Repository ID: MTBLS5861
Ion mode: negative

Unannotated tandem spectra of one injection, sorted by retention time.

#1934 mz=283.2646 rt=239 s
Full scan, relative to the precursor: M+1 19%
strong (above 20% of base peak): [126.9037, 283.2651]
weak (below 20%): [116.9291, 134.9364, 174.9925, 180.1500, 180.9332, 182.0110, 222.1953, 267.1948]

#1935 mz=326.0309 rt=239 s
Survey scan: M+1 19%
strong (above 20% of base peak): [134.0468, 238.0500, 239.0563]
weak (below 20%): [107.0354, 135.0504, 136.0518, 170.0366, 204.0301, 212.0129, 266.0885]

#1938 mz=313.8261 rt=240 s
strong (above 20% of base peak): [126.9046, 271.0518]
weak (below 20%): [172.0210, 173.9998, 199.0299, 211.0319, 227.0616, 229.0408, 255.2323, 272.0554]

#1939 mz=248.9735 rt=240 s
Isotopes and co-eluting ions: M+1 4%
strong (above 20% of base peak): [248.9734]
weak (below 20%): [100.9316, 114.9847, 126.9053, 135.0171, 162.0184, 188.0034, 207.0115, 208.0257, 214.9262]

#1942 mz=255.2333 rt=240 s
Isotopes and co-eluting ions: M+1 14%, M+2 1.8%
strong (above 20% of base peak): [255.2324]
weak (below 20%): [99.9275, 125.0439, 150.9374, 156.9793, 178.9954, 181.1651, 197.0074, 209.1907, 211.1057]

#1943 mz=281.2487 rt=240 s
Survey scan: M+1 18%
strong (above 20% of base peak): [126.9041, 281.2485]
weak (below 20%): [72.0083, 100.9333, 116.9312, 129.0908, 213.2050, 238.0517, 238.0848, 239.0369]

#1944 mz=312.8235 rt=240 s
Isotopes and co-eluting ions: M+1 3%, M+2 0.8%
strong (above 20% of base peak): [126.9046, 271.0517]
weak (below 20%): [173.9984, 199.0305, 227.0622, 229.0412]

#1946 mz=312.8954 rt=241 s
strong (above 20% of base peak): [126.9045, 271.0519]
weak (below 20%): [173.9984, 199.0298, 227.0621, 229.0412, 272.0538]

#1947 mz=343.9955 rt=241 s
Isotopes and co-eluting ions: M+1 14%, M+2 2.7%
strong (above 20% of base peak): [183.9912, 185.9471, 200.9752, 212.0271, 226.9752, 227.9851, 228.9870, 256.0146, 283.2630, 300.0019]

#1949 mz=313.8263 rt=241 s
strong (above 20% of base peak): [126.9046, 271.0515]
weak (below 20%): [172.0205, 173.9980, 185.0511, 199.0303, 227.0618, 229.0396, 272.0538]

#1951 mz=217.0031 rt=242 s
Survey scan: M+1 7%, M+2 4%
strong (above 20% of base peak): [78.9592, 96.9591, 134.8932, 144.0118, 160.0243, 161.0034, 173.0104, 184.9038, 199.8467, 200.1742]

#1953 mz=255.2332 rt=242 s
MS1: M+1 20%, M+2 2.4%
strong (above 20% of base peak): [255.2341]
weak (below 20%): [78.9580, 81.0354, 112.0432, 130.9439, 132.0702, 139.0276, 154.9604, 185.0751, 211.0373]

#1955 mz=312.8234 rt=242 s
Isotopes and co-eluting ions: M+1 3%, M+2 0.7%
strong (above 20% of base peak): [126.9046, 271.0518]
weak (below 20%): [172.0190, 173.9983, 199.0300, 227.0621, 229.0410, 272.0537]

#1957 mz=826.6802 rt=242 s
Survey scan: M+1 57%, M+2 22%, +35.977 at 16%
strong (above 20% of base peak): [646.6284, 826.6818]
weak (below 20%): [101.0219, 268.0495, 410.1762, 588.8706, 647.6160, 729.8539, 751.1828, 786.4630]

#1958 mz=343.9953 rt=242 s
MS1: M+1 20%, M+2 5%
strong (above 20% of base peak): [184.9420, 200.9723, 212.0263, 226.9754, 227.9832, 256.0155, 283.2657, 284.2685, 300.0035, 343.9946]

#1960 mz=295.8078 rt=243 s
strong (above 20% of base peak): [126.9051, 197.0621, 217.0016, 254.0483, 255.0936]
weak (below 20%): [150.9894, 233.1559, 237.0045, 239.0563, 253.8113]

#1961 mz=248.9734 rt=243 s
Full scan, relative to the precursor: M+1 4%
strong (above 20% of base peak): [248.9741]
weak (below 20%): [76.9819, 79.9557, 95.8616, 104.0268, 120.0461, 126.9040, 135.0088, 190.0317, 205.1637]

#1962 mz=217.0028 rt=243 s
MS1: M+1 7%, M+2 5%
strong (above 20% of base peak): [78.9608, 91.0563, 92.0499, 99.9255, 129.0212, 129.0930, 143.1823, 156.9822, 199.8514, 205.1233]

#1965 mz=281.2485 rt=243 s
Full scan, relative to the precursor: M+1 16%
strong (above 20% of base peak): [126.9050, 281.2495]
weak (below 20%): [116.9303, 127.0034, 163.0035, 177.0387, 203.9375, 212.2051, 221.9023, 228.0372]

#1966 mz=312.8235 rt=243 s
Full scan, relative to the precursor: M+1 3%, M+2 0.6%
strong (above 20% of base peak): [126.9046, 271.0523]
weak (below 20%): [173.9983, 199.0307, 227.0612, 229.0406, 272.0543]

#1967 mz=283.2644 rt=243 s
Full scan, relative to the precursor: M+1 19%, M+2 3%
strong (above 20% of base peak): [126.9051, 283.2649]
weak (below 20%): [108.0069, 142.9281, 187.0446, 194.9024, 195.9796, 197.1506, 212.1984, 241.1788]

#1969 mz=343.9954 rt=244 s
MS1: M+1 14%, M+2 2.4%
strong (above 20% of base peak): [106.0648, 141.9581, 142.9657, 156.9821, 185.9484, 200.9709, 212.0241, 226.9748, 256.0169, 283.2632]

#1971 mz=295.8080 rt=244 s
strong (above 20% of base peak): [126.9044, 254.0461]
weak (below 20%): [118.0288, 158.0923, 197.0083, 207.1031, 217.0093, 239.1586, 253.2522, 279.2322]

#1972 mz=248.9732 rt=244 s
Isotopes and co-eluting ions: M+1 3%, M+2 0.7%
strong (above 20% of base peak): [248.9737]
weak (below 20%): [91.0189, 116.9257, 120.0442, 126.9052, 146.0257, 162.0202, 162.0537, 176.0111, 204.0076]

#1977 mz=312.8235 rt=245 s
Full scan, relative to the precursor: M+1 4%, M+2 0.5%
strong (above 20% of base peak): [126.9046, 271.0508]
weak (below 20%): [172.0190, 173.9989, 199.0302, 227.0612, 229.0421, 272.0548]

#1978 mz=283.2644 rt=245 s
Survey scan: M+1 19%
strong (above 20% of base peak): [126.9048, 283.2632]
weak (below 20%): [87.0078, 120.0433, 136.0186, 157.0376, 163.0732, 180.0309, 187.0512, 205.1222]

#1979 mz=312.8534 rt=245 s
strong (above 20% of base peak): [126.9045, 271.0520]
weak (below 20%): [172.0187, 173.9988, 185.0509, 199.0300, 227.0615, 229.0407, 272.0557]

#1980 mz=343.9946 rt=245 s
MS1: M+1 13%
strong (above 20% of base peak): [100.9335, 183.9926, 184.9426, 185.9494, 200.9726, 212.0264, 226.9751, 227.9837, 256.0157, 283.2655]

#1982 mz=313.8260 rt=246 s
strong (above 20% of base peak): [126.9047, 271.0519]
weak (below 20%): [126.9615, 173.9982, 199.0307, 211.0301, 227.0616, 229.0406, 255.2329, 272.0560]

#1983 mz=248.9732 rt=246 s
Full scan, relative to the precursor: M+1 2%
strong (above 20% of base peak): [248.9727]
weak (below 20%): [79.9554, 93.0700, 119.0350, 123.0081, 148.0418, 150.0216, 205.0496, 215.7678, 235.0262]

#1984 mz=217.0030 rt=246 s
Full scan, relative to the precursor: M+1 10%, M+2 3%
strong (above 20% of base peak): [99.9252, 104.0508, 116.9293, 118.9937, 126.9034, 132.9807, 142.9273, 161.0048, 174.9939, 176.0484]

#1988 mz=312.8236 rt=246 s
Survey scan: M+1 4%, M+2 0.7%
strong (above 20% of base peak): [126.9047, 271.0520]
weak (below 20%): [199.0303, 227.0617, 229.0408, 272.0560]

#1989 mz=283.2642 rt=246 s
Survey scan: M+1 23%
strong (above 20% of base peak): [126.9053, 283.2642]
weak (below 20%): [135.0449, 168.9749, 181.1601, 189.1178, 212.2031, 213.2003, 238.9652, 240.2856]

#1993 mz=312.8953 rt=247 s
strong (above 20% of base peak): [126.9046, 271.0520]
weak (below 20%): [199.0305, 211.0309, 227.0615, 229.0406, 272.0550]

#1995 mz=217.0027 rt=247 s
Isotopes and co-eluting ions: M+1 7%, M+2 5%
strong (above 20% of base peak): [85.0291, 99.9261, 112.9894, 113.0085, 116.9286, 131.0102, 132.0443, 149.0323, 161.0048, 174.9892]

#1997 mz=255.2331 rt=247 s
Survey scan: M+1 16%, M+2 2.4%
strong (above 20% of base peak): [255.2328]
weak (below 20%): [78.9590, 98.0003, 118.9361, 134.0225, 164.9670, 177.1795, 198.0890, 224.8212, 238.9862]

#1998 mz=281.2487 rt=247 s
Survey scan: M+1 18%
strong (above 20% of base peak): [126.9044, 281.2498]
weak (below 20%): [95.0125, 136.0440, 210.0504, 221.1862, 226.8405, 238.0002, 243.9457, 248.9658]

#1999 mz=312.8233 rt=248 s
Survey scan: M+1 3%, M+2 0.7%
strong (above 20% of base peak): [126.9045, 271.0515]
weak (below 20%): [172.0190, 173.9985, 199.0303, 227.0614, 229.0415, 272.0555]

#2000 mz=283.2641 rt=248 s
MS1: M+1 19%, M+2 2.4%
strong (above 20% of base peak): [126.9044, 283.2635]
weak (below 20%): [78.9585, 116.9277, 137.0615, 181.1262, 183.1674, 220.1749, 242.0596, 243.0419]

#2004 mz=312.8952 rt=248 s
strong (above 20% of base peak): [126.9046, 271.0514]
weak (below 20%): [172.0191, 199.0314, 227.0612, 229.0412, 255.2328, 272.0551]

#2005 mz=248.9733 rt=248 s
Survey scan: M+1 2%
strong (above 20% of base peak): [248.9732]
weak (below 20%): [79.9819, 122.0378, 126.9006, 133.0301, 136.0393, 162.0186, 198.0477, 207.0414, 212.9414]

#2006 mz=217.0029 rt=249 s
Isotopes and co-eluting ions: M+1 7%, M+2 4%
strong (above 20% of base peak): [77.9681, 116.9292, 118.9935, 120.0486, 125.8984, 132.0358, 163.0744, 173.0567, 174.9897, 203.0438]

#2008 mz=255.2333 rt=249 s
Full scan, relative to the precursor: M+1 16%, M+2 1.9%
strong (above 20% of base peak): [255.2329]
weak (below 20%): [78.9593, 80.0255, 96.9926, 117.0359, 136.9510, 143.0511, 150.9391, 171.0343, 178.9941]

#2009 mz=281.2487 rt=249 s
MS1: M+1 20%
strong (above 20% of base peak): [126.9046, 281.2494]
weak (below 20%): [99.9263, 106.0052, 116.9275, 122.0241, 167.0738, 175.8176, 212.2018, 234.9357]

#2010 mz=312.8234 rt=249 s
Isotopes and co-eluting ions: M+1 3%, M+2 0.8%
strong (above 20% of base peak): [126.9046, 271.0514]
weak (below 20%): [199.0304, 227.0620]

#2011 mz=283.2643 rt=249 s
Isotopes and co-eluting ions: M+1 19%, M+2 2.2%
strong (above 20% of base peak): [126.9048, 283.2649]
weak (below 20%): [140.0369, 181.1608, 209.0453, 212.2015, 213.2074, 221.1953, 227.2036, 238.0497]

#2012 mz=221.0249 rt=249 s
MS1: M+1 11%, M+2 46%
strong (above 20% of base peak): [94.0302, 108.0202, 118.9918, 124.0173, 126.9049, 134.0203, 134.0351, 149.0536, 159.9294, 181.0195]

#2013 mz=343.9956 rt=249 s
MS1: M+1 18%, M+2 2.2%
strong (above 20% of base peak): [98.9423, 183.9971, 184.9416, 212.0239, 227.9873, 256.0153, 283.2628, 284.2737, 300.0059]
weak (below 20%): [140.9789]

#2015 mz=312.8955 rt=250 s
strong (above 20% of base peak): [126.9046, 271.0516]
weak (below 20%): [199.0305, 227.0615, 229.0423, 272.0564]

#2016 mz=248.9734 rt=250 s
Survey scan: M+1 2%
strong (above 20% of base peak): [248.9728]
weak (below 20%): [92.0241, 94.0290, 108.0196, 120.0220, 120.0415, 120.9776, 124.0157, 161.0975, 177.9944]

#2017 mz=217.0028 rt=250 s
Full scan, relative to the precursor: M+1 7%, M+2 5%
strong (above 20% of base peak): [80.0252, 97.0301, 116.9284, 118.9938, 125.9357, 126.9064, 134.0303, 135.0327, 143.9225, 161.0034]

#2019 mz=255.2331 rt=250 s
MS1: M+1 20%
strong (above 20% of base peak): [255.2327]
weak (below 20%): [99.9253, 116.9306, 123.0806, 126.9328, 136.9502, 153.9340, 154.9573, 181.0117, 192.9893]

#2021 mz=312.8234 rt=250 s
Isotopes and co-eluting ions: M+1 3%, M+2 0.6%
strong (above 20% of base peak): [126.9046, 271.0518]
weak (below 20%): [199.0309, 227.0611, 229.0410]

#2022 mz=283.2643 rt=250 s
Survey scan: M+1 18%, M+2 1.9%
strong (above 20% of base peak): [126.9050, 283.2637]
weak (below 20%): [83.0550, 168.0295, 187.0825, 194.0431, 209.1903, 225.9386, 230.0131, 238.8968]

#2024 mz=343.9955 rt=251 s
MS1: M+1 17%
strong (above 20% of base peak): [200.9755, 212.0255, 226.9769, 227.9812, 256.0159, 283.2662, 300.0057]
weak (below 20%): [138.9763, 152.0606, 183.9985]

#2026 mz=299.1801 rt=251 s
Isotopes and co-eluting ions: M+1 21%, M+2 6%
strong (above 20% of base peak): [239.1582, 240.1631]
weak (below 20%): [110.0343, 158.0120, 241.1555, 253.2530, 254.0505, 257.1578, 259.2452, 291.1923]

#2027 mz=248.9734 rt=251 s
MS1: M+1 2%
strong (above 20% of base peak): [248.9731]
weak (below 20%): [126.9050, 143.0256, 162.0195, 163.0226, 164.0484, 177.0749, 180.9806, 209.0320, 209.2590]

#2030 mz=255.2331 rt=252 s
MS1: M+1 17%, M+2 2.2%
strong (above 20% of base peak): [255.2317]
weak (below 20%): [78.9590, 99.9234, 116.9261, 187.0620, 195.9906, 211.0349, 212.1658, 213.2077, 240.9364]

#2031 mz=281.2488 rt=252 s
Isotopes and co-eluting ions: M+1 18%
strong (above 20% of base peak): [126.9044, 281.2489]
weak (below 20%): [116.9304, 148.9849, 164.0327, 164.1036, 164.1441, 207.2066, 223.2055, 224.0809]

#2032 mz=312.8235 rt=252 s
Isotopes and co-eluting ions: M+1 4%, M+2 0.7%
strong (above 20% of base peak): [126.9045, 271.0515]
weak (below 20%): [173.9993, 199.0294, 227.0618, 229.0419, 272.0536]
